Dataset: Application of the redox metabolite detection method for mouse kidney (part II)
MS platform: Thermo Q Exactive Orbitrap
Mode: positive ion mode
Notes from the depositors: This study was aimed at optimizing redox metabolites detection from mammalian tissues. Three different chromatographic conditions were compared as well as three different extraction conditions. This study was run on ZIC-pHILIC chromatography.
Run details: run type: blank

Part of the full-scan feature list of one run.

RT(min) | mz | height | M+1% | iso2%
18.43 | 334.911 | 3.8e4 | - | -
18.43 | 488.358 | 3.4e4 | - | -
18.43 | 160.097 | 3.1e4 | - | -
18.46 | 278.941 | 4.4e4 | - | -
18.46 | 255.232 | 4.1e4 | - | -
18.46 | 379.900 | 3.9e4 | - | -
18.46 | 620.436 | 3.2e4 | - | -
18.46 | 400.350 | 3.2e4 | - | -
18.48 | 156.991 | 4.1e4 | - | -
18.48 | 536.864 | 3.5e4 | - | -
18.50 | 126.091 | 4.8e4 | - | -
18.50 | 390.878 | 4.8e4 | - | -
18.50 | 554.816 | 4.7e4 | - | -
18.50 | 539.164 | 4.7e4 | - | -
18.50 | 832.240 | 3.5e4 | - | -
18.50 | 246.170 | 3.1e4 | - | -
18.50 | 167.154 | 2.5e4 | - | -
18.53 | 371.315 | 4.3e4 | - | -
18.53 | 337.940 | 3.4e4 | - | -
18.53 | 276.941 | 3.3e4 | - | -
18.53 | 324.217 | 3.2e4 | - | -
18.53 | 148.025 | 3.2e4 | - | -
18.53 | 133.086 | 2.8e4 | - | -
18.53 | 496.871 | 2.7e4 | - | -
18.55 | 572.827 | 4.3e4 | - | -
18.55 | 151.075 | 4.1e4 | - | -
18.55 | 229.143 | 3.7e4 | - | -
18.55 | 313.942 | 2.9e4 | - | -
18.58 | 437.925 | 5.3e4 | - | -
18.58 | 350.919 | 4.7e4 | - | -
18.58 | 244.933 | 3.4e4 | - | -
18.58 | 220.199 | 3.2e4 | - | -
18.58 | 181.086 | 2.9e4 | - | -
18.60 | 233.211 | 3.5e4 | - | -
18.60 | 312.900 | 3.1e4 | - | -
18.60 | 100.039 | 2.9e4 | - | -
18.60 | 153.131 | 2.8e4 | - | -
18.63 | 456.818 | 3.9e4 | - | -
18.63 | 116.053 | 2.7e4 | - | -
18.65 | 237.185 | 3.4e4 | - | -
18.65 | 576.410 | 3.2e4 | - | -
18.65 | 156.077 | 3.0e4 | - | -
18.65 | 833.240 | 2.8e4 | - | -
18.68 | 406.888 | 3.1e4 | - | -
18.68 | 203.143 | 3.1e4 | - | -
18.70 | 140.126 | 3.8e4 | - | -
18.70 | 197.117 | 3.5e4 | - | -
18.70 | 494.849 | 3.5e4 | - | -
18.70 | 254.175 | 3.1e4 | - | -
18.70 | 431.891 | 3.1e4 | - | -
18.73 | 133.086 | 3.8e4 | - | -
18.73 | 379.874 | 3.7e4 | - | -
18.73 | 387.058 | 3.5e4 | - | -
18.73 | 141.127 | 3.2e4 | - | -
18.73 | 350.326 | 3.1e4 | - | -
18.73 | 390.868 | 3.1e4 | - | -
18.73 | 193.134 | 2.7e4 | - | -
18.75 | 175.119 | 4.2e4 | - | -
18.75 | 199.997 | 4.1e4 | - | -
18.75 | 203.993 | 3.3e4 | - | -
18.75 | 270.148 | 3.2e4 | - | -
18.75 | 290.269 | 3.0e4 | - | -
18.75 | 78.013 | 2.8e4 | - | -
18.78 | 274.994 | 1.1e5 | - | -
18.78 | 179.128 | 4.5e4 | - | -
18.78 | 194.997 | 4.2e4 | - | -
18.78 | 177.164 | 4.0e4 | - | -
18.78 | 129.127 | 3.3e4 | - | -
18.78 | 324.217 | 2.8e4 | - | -
18.78 | 112.076 | 2.7e4 | - | -
18.80 | 466.928 | 4.2e4 | - | -
18.80 | 250.201 | 3.8e4 | - | -
18.80 | 167.143 | 3.7e4 | - | -
18.80 | 419.893 | 3.5e4 | - | -
18.83 | 236.172 | 2.8e4 | - | -
18.83 | 246.170 | 2.8e4 | - | -
18.85 | 187.097 | 3.7e4 | - | -
18.85 | 250.165 | 3.5e4 | - | -
18.85 | 379.900 | 3.5e4 | - | -
18.85 | 337.940 | 3.4e4 | - | -
18.88 | 220.182 | 3.7e4 | - | -
18.88 | 276.941 | 3.1e4 | - | -
18.90 | 244.933 | 3.1e4 | - | -
18.90 | 380.241 | 2.7e4 | - | -
18.93 | 98.984 | 1.1e5 | - | -
18.93 | 194.154 | 2.9e4 | - | -
18.95 | 128.071 | 3.1e4 | - | -
18.95 | 145.134 | 2.7e4 | - | -
18.95 | 262.143 | 2.3e4 | - | -
18.98 | 437.897 | 4.2e4 | - | -
18.98 | 216.123 | 3.6e4 | - | -
18.98 | 229.143 | 3.1e4 | - | -
18.98 | 207.174 | 2.9e4 | - | -
19.00 | 496.811 | 4.9e4 | - | -
19.00 | 464.373 | 3.9e4 | - | -
19.00 | 400.350 | 3.5e4 | - | -
19.00 | 624.236 | 3.5e4 | - | -
19.03 | 236.149 | 4.0e4 | - | -
19.03 | 456.817 | 3.3e4 | - | -
19.03 | 241.216 | 3.1e4 | - | -
19.03 | 300.202 | 3.0e4 | - | -
19.03 | 149.096 | 3.0e4 | - | -
19.03 | 237.185 | 2.9e4 | - | -
19.05 | 235.206 | 4.1e4 | - | -
19.05 | 220.178 | 3.9e4 | - | -
19.05 | 251.070 | 3.7e4 | - | -
19.05 | 183.174 | 3.4e4 | - | -
19.08 | 250.994 | 1.8e5 | - | -
19.08 | 139.018 | 8.7e4 | - | -
19.08 | 153.131 | 4.0e4 | - | -
19.08 | 387.058 | 3.6e4 | - | -
19.08 | 255.232 | 3.5e4 | - | -
19.08 | 156.974 | 3.2e4 | - | -
19.08 | 220.920 | 3.1e4 | - | -
19.08 | 173.165 | 2.7e4 | - | -
19.08 | 438.379 | 2.7e4 | - | -
19.08 | 156.987 | 2.5e4 | - | -
19.10 | 440.875 | 4.3e4 | - | -
19.10 | 177.164 | 3.2e4 | - | -
19.10 | 222.946 | 2.8e4 | - | -
19.10 | 297.192 | 2.7e4 | - | -
19.13 | 185.165 | 3.7e4 | - | -
19.13 | 140.959 | 3.4e4 | - | -
19.13 | 250.165 | 3.2e4 | - | -
19.13 | 279.180 | 3.0e4 | - | -
19.13 | 242.175 | 3.0e4 | - | -
19.13 | 193.134 | 2.9e4 | - | -
19.13 | 232.154 | 2.8e4 | - | -
19.13 | 313.942 | 2.7e4 | - | -
19.15 | 184.133 | 3.1e4 | - | -
19.18 | 177.112 | 4.4e4 | - | -
19.18 | 246.170 | 4.0e4 | - | -
19.18 | 89.071 | 2.8e4 | - | -
19.20 | 222.112 | 3.5e4 | - | -
19.20 | 174.947 | 3.1e4 | - | -
19.20 | 205.143 | 3.1e4 | - | -
19.20 | 187.144 | 2.8e4 | - | -
19.23 | 375.925 | 5.4e4 | - | -
19.23 | 275.943 | 4.3e4 | - | -
19.23 | 122.096 | 3.7e4 | - | -
19.23 | 144.102 | 3.7e4 | - | -
19.23 | 229.199 | 3.4e4 | - | -
19.23 | 133.086 | 2.8e4 | - | -
19.25 | 294.206 | 3.4e4 | - | -
19.28 | 251.070 | 3.7e4 | - | -
19.28 | 419.915 | 3.6e4 | - | -
19.28 | 220.199 | 3.0e4 | - | -
19.28 | 289.934 | 2.7e4 | - | -
19.30 | 270.148 | 5.1e4 | - | -
19.33 | 208.154 | 3.8e4 | - | -
19.35 | 130.933 | 4.2e4 | - | -
19.35 | 159.157 | 4.1e4 | - | -
19.35 | 87.044 | 4.1e4 | - | -
19.35 | 196.118 | 3.6e4 | - | -
19.35 | 212.149 | 3.3e4 | - | -
19.35 | 230.139 | 2.8e4 | - | -
19.38 | 415.916 | 4.5e4 | - | -
19.38 | 278.941 | 3.9e4 | - | -
19.38 | 516.858 | 3.7e4 | - | -
19.38 | 334.911 | 3.5e4 | - | -
19.38 | 392.288 | 3.3e4 | - | -
19.38 | 233.211 | 3.1e4 | - | -
19.38 | 201.149 | 2.9e4 | - | -
19.40 | 98.984 | 1.1e5 | - | -
19.40 | 453.872 | 5.6e4 | - | -
19.40 | 259.190 | 3.9e4 | - | -
19.40 | 250.201 | 3.7e4 | - | -
19.40 | 249.206 | 3.7e4 | - | -
19.40 | 187.097 | 3.5e4 | - | -
19.43 | 235.964 | 5.2e4 | - | -
19.43 | 387.058 | 3.9e4 | - | -
19.43 | 213.148 | 3.8e4 | - | -
19.43 | 348.979 | 3.8e4 | - | -
19.43 | 144.175 | 2.6e4 | - | -
19.43 | 145.134 | 2.4e4 | - | -
19.45 | 352.909 | 3.6e4 | - | -
19.45 | 256.175 | 3.4e4 | - | -
19.45 | 298.922 | 2.9e4 | - | -
19.48 | 403.938 | 4.5e4 | - | -
19.48 | 572.827 | 4.3e4 | - | -
19.48 | 143.070 | 3.2e4 | - | -
19.48 | 237.185 | 3.2e4 | - | -
19.48 | 211.133 | 2.7e4 | - | -
19.50 | 324.217 | 3.4e4 | - | -
19.50 | 136.076 | 3.4e4 | - | -
19.50 | 252.180 | 3.4e4 | - | -
19.50 | 154.948 | 3.1e4 | - | -
19.50 | 313.942 | 3.1e4 | - | -
19.50 | 164.107 | 2.9e4 | - | -
19.50 | 236.897 | 2.7e4 | - | -
19.50 | 180.964 | 2.6e4 | - | -
19.53 | 178.969 | 4.0e4 | - | -
19.55 | 536.864 | 3.9e4 | - | -
19.55 | 226.936 | 3.0e4 | - | -
19.60 | 289.934 | 3.3e4 | - | -
19.60 | 131.070 | 3.3e4 | - | -
19.60 | 240.895 | 3.0e4 | - | -
19.60 | 260.943 | 2.7e4 | - | -
19.60 | 327.078 | 2.6e4 | - | -
19.60 | 129.127 | 2.6e4 | - | -
